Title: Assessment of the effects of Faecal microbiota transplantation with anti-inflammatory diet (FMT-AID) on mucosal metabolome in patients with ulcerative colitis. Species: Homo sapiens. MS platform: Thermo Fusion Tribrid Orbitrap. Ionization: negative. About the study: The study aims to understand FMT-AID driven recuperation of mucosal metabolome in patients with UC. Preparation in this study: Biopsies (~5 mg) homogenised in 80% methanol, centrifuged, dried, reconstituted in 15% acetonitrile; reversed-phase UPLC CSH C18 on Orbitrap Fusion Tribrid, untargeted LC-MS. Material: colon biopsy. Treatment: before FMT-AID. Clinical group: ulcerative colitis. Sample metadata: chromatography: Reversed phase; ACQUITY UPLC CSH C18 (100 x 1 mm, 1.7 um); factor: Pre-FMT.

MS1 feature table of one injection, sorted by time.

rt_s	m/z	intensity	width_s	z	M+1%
633	424.2472	6.3e4	10	-	-
633	315.1969	2.3e4	9	-	-
633	299.2229	2.2e4	12	-	-
633	68.9955	1.0e4	132	-	-
635	283.2281	1.9e4	19	-	-
637	562.3151	8.6e4	7	1	31
637	407.2570	7.8e4	21	1	22
637	429.1740	5.8e4	14	1	30
637	305.1761	5.8e4	16	1	23
637	173.5381	4.1e4	21	-	-
637	477.1793	3.4e4	12	-	-
637	314.1679	2.9e4	122	-	-
637	885.5511	2.7e4	39	-	-
637	452.2867	2.2e4	75	-	-
637	434.2759	2.2e4	85	-	-
637	459.2062	2.0e4	10	-	-
637	365.2312	1.6e4	7	-	-
637	497.2952	1.6e4	103	-	-
637	295.1375	1.3e4	53	-	-
637	436.2917	1.2e4	10	-	-
637	410.2758	1.1e4	10	-	-
639	474.2627	9.5e4	11	1	24
639	389.2310	8.1e4	7	-	-
639	377.2731	5.4e4	76	-	-
639	357.2203	5.1e4	5	-	-
639	285.2437	4.0e4	11	-	-
639	459.2730	2.7e4	7	-	-
639	409.2361	1.9e4	133	-	-
639	516.1821	1.9e4	10	-	-
639	483.2427	1.7e4	101	-	-
639	329.2698	1.4e4	7	-	-
639	499.3103	1.3e4	37	-	-
639	542.3126	1.3e4	12	-	-
639	258.9160	9.1e3	7	-	-
639	403.2618	8.7e3	9	-	-
640	522.2839	6.6e4	117	1	25
640	482.3029	5.6e4	103	-	-
640	360.1607	4.5e4	7	-	-
640	413.2310	4.2e4	7	-	-
640	355.3218	3.0e4	12	-	-
640	510.2920	2.5e4	119	-	-
640	325.1958	2.4e4	51	-	-
640	378.2416	2.3e4	19	-	-
640	311.1796	2.2e4	48	-	-
640	419.2570	2.1e4	108	-	-
640	815.5537	2.0e4	25	-	-
640	381.2203	1.9e4	9	-	-
640	600.3238	1.8e4	66	-	-
642	391.2257	4.9e4	115	1	24
642	353.2005	4.7e4	139	-	-
642	606.3029	2.8e4	7	-	-
642	503.2653	1.8e4	51	-	-
642	774.5298	1.6e4	60	-	-
642	418.2446	1.1e4	71	-	-
642	169.0869	9.3e3	16	-	-
642	125.0355	8.7e3	19	-	-
644	173.5391	4.6e4	5	-	-
644	333.1841	2.2e4	7	-	-
644	592.2660	1.9e4	14	-	-
644	600.2039	1.5e4	7	-	-
644	566.3476	1.4e4	12	-	-
644	552.3679	1.3e4	7	-	-
644	285.2072	1.0e4	12	-	-
646	243.1967	4.7e4	9	-	-
646	666.0601	3.6e4	130	-	-
646	395.2439	3.4e4	7	-	-
646	284.2234	2.3e4	9	-	-
646	372.3122	2.1e4	11	-	-
646	325.2381	1.7e4	18	-	-
646	362.2834	1.2e4	7	-	-
646	221.0819	8.6e3	12	-	-
646	787.5339	8.5e3	18	-	-
647	492.3461	6.5e4	20	1	28
647	442.1666	6.4e4	12	1	27
647	546.3930	5.5e4	39	1	34
647	594.3962	4.4e4	9	1	37
647	405.1740	4.0e4	12	-	-
647	600.2900	1.9e4	11	-	-
647	100.9258	1.8e4	103	-	-
647	418.3096	1.7e4	7	-	-
647	512.3139	1.3e4	71	-	-
647	412.9665	8.7e3	18	-	-
647	459.2155	7.9e3	25	-	-
649	526.3148	4.3e4	7	-	-
649	313.2386	3.4e4	21	-	-
649	384.1611	2.5e4	14	-	-
649	400.1560	2.5e4	12	-	-
649	403.1638	2.2e4	12	-	-
649	564.2402	1.9e4	11	-	-
649	492.1821	1.5e4	9	-	-
649	441.2529	1.0e4	21	-	-
649	353.1640	9.7e3	7	-	-
649	465.2985	9.7e3	7	-	-
651	496.3409	5.2e4	14	1	32
651	299.2230	4.7e4	18	-	-
651	509.3961	3.4e4	7	-	-
651	383.2360	3.3e4	7	-	-
651	612.3311	2.6e4	12	-	-
651	374.1322	2.5e4	11	-	-
651	379.2688	1.9e4	94	-	-
